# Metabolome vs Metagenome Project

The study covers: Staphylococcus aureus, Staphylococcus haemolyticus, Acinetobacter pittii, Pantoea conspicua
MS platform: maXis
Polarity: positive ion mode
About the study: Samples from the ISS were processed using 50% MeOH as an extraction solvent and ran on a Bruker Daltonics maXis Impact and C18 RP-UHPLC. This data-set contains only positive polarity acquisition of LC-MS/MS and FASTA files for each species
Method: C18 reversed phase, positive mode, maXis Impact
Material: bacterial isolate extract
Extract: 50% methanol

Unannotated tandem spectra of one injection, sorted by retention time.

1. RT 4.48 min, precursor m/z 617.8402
#m/z (Th)  Abund %
84.0819  10
104.0573  11
118.0878  10
120.0844  100
121.0917  10
129.1058  57
136.0789  10
159.0811  25
183.1175  12
187.0761  11
191.1255  15
219.1570  17
226.1620  12
229.1241  14
263.1105  10
373.9715  10
393.9813  16
478.0076  12
491.2562  10
540.0212  35
558.0329  12
616.0245  12

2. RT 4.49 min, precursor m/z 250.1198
#m/z (Th)  Abund %
109.0538  3
119.0386  3
134.0500  45
135.0520  5
140.0298  3
150.0041  3
152.0614  3
157.9965  2
165.0279  17
166.0338  3
167.0321  9
176.8991  2
182.0550  100
183.0595  8
184.0512  7
187.0723  4
194.0558  9
205.0823  4
223.0908  2
250.1168  3

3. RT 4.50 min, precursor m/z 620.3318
#m/z (Th)  Abund %
120.0843  61
125.9966  17
129.1050  57
136.0822  16
155.1190  14
159.0817  14
191.1242  24
219.1550  26
235.1243  15
244.1348  19
263.1104  14
289.9529  14
329.9635  21
331.9646  16
393.9801  43
413.9875  16
415.9836  15
456.0033  41
476.0055  29
478.0044  39
540.0225  100
558.0335  38

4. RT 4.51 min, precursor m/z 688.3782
#m/z (Th)  Abund %
84.0837  27
86.0987  23
104.0565  27
110.0745  25
120.0848  49
129.1054  100
130.0544  32
136.0774  31
137.0824  23
140.0717  22
145.1007  22
181.1048  21
188.0806  23
201.1285  29
226.1244  41
233.1026  27
234.1344  25
235.1500  22
244.1343  25
261.0974  22
263.1396  23
297.1626  22

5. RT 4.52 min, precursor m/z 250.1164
#m/z (Th)  Abund %
107.0362  3
109.0520  4
119.0380  3
134.0482  51
135.0499  3
140.0282  3
150.0032  5
152.0582  5
165.0255  22
166.0257  2
167.0294  8
179.9939  3
182.0526  100
183.0548  7
184.0488  4
194.0528  8
250.1157  3

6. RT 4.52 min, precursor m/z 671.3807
#m/z (Th)  Abund %
84.0816  47
86.0980  49
102.0558  57
116.0710  34
120.0833  78
129.1038  100
157.1357  97
183.1531  34
186.1334  34
198.0902  43
201.1267  38
226.1577  40
240.1358  39
242.1500  36
260.2007  76
286.1456  42
311.1719  48
355.2089  68
371.2357  36
415.1911  40
430.2047  34
489.3061  35

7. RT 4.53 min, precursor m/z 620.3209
#m/z (Th)  Abund %
84.0815  12
104.0533  11
120.0820  54
129.1044  31
138.0664  10
159.0804  12
200.1418  15
219.1488  22
229.1270  14
269.9413  16
289.9459  11
331.9574  24
373.9725  13
393.9789  25
413.9810  13
415.9803  15
455.9952  10
476.0019  21
477.9964  38
540.0128  100
541.0132  12
558.0241  24

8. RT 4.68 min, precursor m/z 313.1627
#m/z (Th)  Abund %
85.0787  6
86.9639  6
95.0833  11
102.0452  6
109.1056  13
115.0761  7
120.0785  7
129.1039  13
130.0869  16
138.9691  8
140.9918  6
147.0295  6
160.0423  6
175.0163  7
195.0831  6
198.9161  6
229.0471  7
265.0981  7
267.1866  7
269.9165  13
283.3493  6
313.1634  100

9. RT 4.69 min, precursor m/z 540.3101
#m/z (Th)  Abund %
84.0798  60
129.1022  100
130.0835  52
136.0743  42
147.1130  57
155.1171  55
157.1328  44
173.1290  84
195.1118  50
197.1265  66
201.1229  88
226.1554  49
229.1209  42
260.1945  76
296.1940  86
310.1434  50
389.2407  42
395.2643  59
409.2062  42
473.2731  94
488.3125  41
508.2769  43

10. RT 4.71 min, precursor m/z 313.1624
#m/z (Th)  Abund %
82.0665  12
84.0810  16
85.0997  15
103.0518  13
105.0716  14
130.0878  22
136.0390  12
136.0575  13
149.0224  13
154.1637  17
171.0546  12
182.0066  12
194.9992  12
200.0223  12
200.1010  16
203.9011  12
214.1160  14
224.1188  13
233.1601  14
264.1538  12
294.9193  15
313.1612  100

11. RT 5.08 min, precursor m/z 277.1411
#m/z (Th)  Abund %
92.0604  5
95.0058  5
105.0686  5
117.0696  9
122.9967  5
128.0625  5
149.9814  4
152.9471  7
155.0905  6
158.0867  4
159.1166  4
171.0358  6
173.0523  20
191.0828  5
193.0988  5
201.0465  100
202.0482  11
203.0873  8
204.0892  5
211.9846  4
219.0583  49
233.1302  4

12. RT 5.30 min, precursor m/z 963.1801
#m/z (Th)  Abund %
129.1005  32
143.1207  17
159.0288  17
163.0594  18
169.1359  40
171.1139  33
173.0930  35
189.1213  26
197.1291  56
215.1395  19
268.1659  100
318.1461  19
367.2281  20
423.3580  46
424.3649  31
441.3733  36
442.3738  28
456.2799  35
471.2572  17
489.1242  17
507.1356  79
508.1390  23

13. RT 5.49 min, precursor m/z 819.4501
#m/z (Th)  Abund %
86.0966  13
110.0711  21
129.1015  31
129.1492  11
146.0980  11
171.1106  17
173.0901  14
204.1850  11
229.1583  10
230.1464  10
281.0624  15
315.1685  10
343.0589  15
344.0599  16
361.0748  39
389.1738  11
490.3964  10
551.1508  11
653.1123  11
681.0936  11
703.8801  11
819.4470  100

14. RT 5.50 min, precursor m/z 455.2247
#m/z (Th)  Abund %
84.0868  3
119.0888  3
170.0602  3
175.0398  3
176.1594  4
178.0642  3
209.0732  4
227.0865  4
242.1274  4
243.1110  4
259.2014  4
279.0821  4
294.1567  4
315.1299  4
329.9450  4
333.1438  10
351.1493  7
360.3812  4
383.1739  4
398.4641  4
448.0814  4
455.2250  100

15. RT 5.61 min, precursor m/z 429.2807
#m/z (Th)  Abund %
84.0466  5
113.0738  5
126.0392  4
129.1063  4
130.0092  5
133.0631  6
139.0487  4
153.0017  4
165.0834  5
169.0765  4
207.0945  4
230.9261  4
240.0829  4
252.0797  4
261.9129  4
267.9083  4
291.9022  4
332.1658  4
381.1215  5
387.2327  14
427.2965  4
429.2797  100

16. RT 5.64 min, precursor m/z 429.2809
#m/z (Th)  Abund %
84.0784  10
147.1162  9
164.0736  8
176.0777  8
193.0580  8
203.0957  8
227.8482  8
277.8747  8
289.0901  9
290.8978  8
295.3632  8
298.1659  9
319.9332  9
340.9108  9
346.9347  10
359.1257  8
361.1364  9
366.9357  8
378.8470  9
387.2352  13
388.2349  12
429.2807  100

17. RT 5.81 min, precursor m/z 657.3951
#m/z (Th)  Abund %
88.0424  9
120.0822  13
129.1020  8
143.0783  7
169.1334  7
184.1125  7
217.0318  12
224.1038  7
271.1687  7
294.1720  8
338.0063  8
361.8242  7
376.1934  8
439.9175  7
481.3676  47
482.3686  12
486.7494  7
507.7691  7
600.2833  8
641.3994  7
655.2810  8
657.3964  100

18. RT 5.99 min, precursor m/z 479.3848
#m/z (Th)  Abund %
81.9963  14
95.0846  14
110.0691  13
116.0699  44
117.0701  18
131.0807  13
158.0814  27
195.0046  17
217.1563  16
242.0307  14
261.1241  14
262.1384  20
283.1956  18
286.9076  13
299.2642  17
341.2372  15
342.8923  13
391.1428  15
402.2960  36
420.3101  37
431.0982  15
479.3845  100

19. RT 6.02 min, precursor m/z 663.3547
#m/z (Th)  Abund %
86.0984  8
102.0552  7
129.1023  7
157.1059  8
197.0141  7
253.0962  7
307.1667  10
337.1007  7
340.6650  7
343.1338  8
362.2480  7
363.1870  8
365.1081  7
371.3472  10
412.7890  7
467.2091  7
499.3694  7
511.4312  7
622.0154  9
641.9737  7
661.3278  7
663.3553  100

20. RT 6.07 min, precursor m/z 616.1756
#m/z (Th)  Abund %
120.0800  18
136.0807  9
154.0956  9
166.0899  12
174.0682  8
219.1430  9
228.1936  9
229.1104  10
258.1434  10
270.1281  12
305.9625  9
317.2687  9
319.1588  9
362.8576  11
487.7459  9
514.2721  9
517.5095  10
557.1680  33
558.1597  19
558.3666  10
614.1799  9
616.1722  100

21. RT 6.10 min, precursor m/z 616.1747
#m/z (Th)  Abund %
86.0994  13
110.0900  13
115.0867  10
124.0786  10
183.1133  10
203.1950  10
272.1355  11
284.2569  10
298.8722  10
321.1094  10
337.1054  13
355.0406  11
366.0339  10
407.1780  10
448.8100  10
531.0094  11
540.0109  11
557.1650  34
558.1641  22
587.2678  11
614.1838  17
616.1753  100

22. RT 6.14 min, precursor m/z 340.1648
#m/z (Th)  Abund %
98.9740  37
110.9741  27
112.9925  32
131.0022  65
147.0290  41
149.0101  34
158.9967  37
162.9875  21
170.9975  34
191.0227  21
191.0415  38
201.0066  100
219.0168  66
219.0508  30
228.0556  49
233.0327  22
237.0276  69
247.1234  33
261.0290  31
279.0383  24
293.0532  73
311.0643  36

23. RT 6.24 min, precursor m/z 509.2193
#m/z (Th)  Abund %
136.9317  46
154.9409  34
172.9540  17
192.9576  44
210.9673  25
228.9787  56
246.9886  25
281.1786  20
285.0008  19
317.1967  19
323.0759  50
332.0806  26
341.0789  20
351.0835  19
364.9008  29
417.1700  62
426.1757  18
435.1811  100
436.1814  25
453.1950  70
454.1947  20
509.2186  39

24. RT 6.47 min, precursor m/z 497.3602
#m/z (Th)  Abund %
95.0948  17
109.0983  9
123.1138  12
129.0701  9
129.1085  9
141.0106  9
156.0370  16
185.0612  9
186.1275  10
231.0157  9
233.0870  10
238.0327  9
259.1390  16
279.1518  9
294.0764  9
299.2488  11
300.2679  12
381.0166  9
477.1308  11
495.2703  100
495.3321  13
497.3542  35

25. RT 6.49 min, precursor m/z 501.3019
#m/z (Th)  Abund %
121.0655  4
123.1149  4
158.1066  4
159.0027  4
173.0938  4
174.0707  4
188.1061  5
215.0753  4
231.9988  5
234.2358  5
301.1686  4
301.2169  5
302.9618  4
310.3136  4
320.0896  4
340.1110  4
350.6621  4
387.8415  4
392.8452  4
418.7310  4
491.2904  4
501.3010  100

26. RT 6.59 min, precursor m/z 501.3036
#m/z (Th)  Abund %
119.0182  1
156.0378  2
185.0414  1
219.0184  1
237.0293  1
259.1388  1
261.1462  21
262.1510  3
263.1577  1
263.1988  1
268.1387  1
279.1550  1
281.1745  1
293.0541  1
299.1906  1
311.0630  1
317.1972  1
417.7746  1
498.3304  1
498.7915  1
499.3042  1
501.3030  100

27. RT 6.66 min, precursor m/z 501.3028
#m/z (Th)  Abund %
116.0634  8
130.1294  7
143.0862  9
144.0771  8
158.0517  8
158.9301  11
183.1078  8
189.0938  15
191.0057  7
254.1536  8
261.1492  40
262.1441  14
263.2008  10
298.1337  8
313.2729  8
315.6665  7
338.1417  7
342.2629  7
415.7386  8
438.1974  7
443.2722  7
501.3041  100

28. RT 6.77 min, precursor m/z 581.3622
#m/z (Th)  Abund %
100.9904  12
111.0410  19
137.0331  11
148.0616  11
158.8098  11
188.1045  12
233.0680  16
279.2349  15
326.0746  11
348.2281  11
349.2193  14
412.0621  12
451.2328  12
529.8208  11
536.6447  12
551.3186  22
551.6549  18
551.9951  11
552.3135  11
556.6426  11
579.4077  13
581.3652  100

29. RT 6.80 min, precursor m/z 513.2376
#m/z (Th)  Abund %
102.0733  21
142.9448  16
144.0724  16
233.1883  25
243.1371  25
260.1177  16
263.0461  40
264.0463  16
281.0553  38
284.1161  16
345.0601  19
383.2592  17
398.8414  17
423.1865  24
455.2108  27
456.2205  20
459.2980  16
463.2703  28
463.7721  23
497.1330  17
511.2283  17
513.2377  100

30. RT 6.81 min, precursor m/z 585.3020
#m/z (Th)  Abund %
124.0777  15
133.0842  12
163.0326  13
170.0892  15
199.0930  12
207.0564  17
221.1403  11
233.0751  11
251.0802  15
277.0962  18
363.1764  11
431.1898  13
469.5334  11
509.6087  13
551.3192  62
551.6515  86
551.9901  27
552.3267  16
552.6602  11
583.2917  19
583.6262  14
585.3024  100
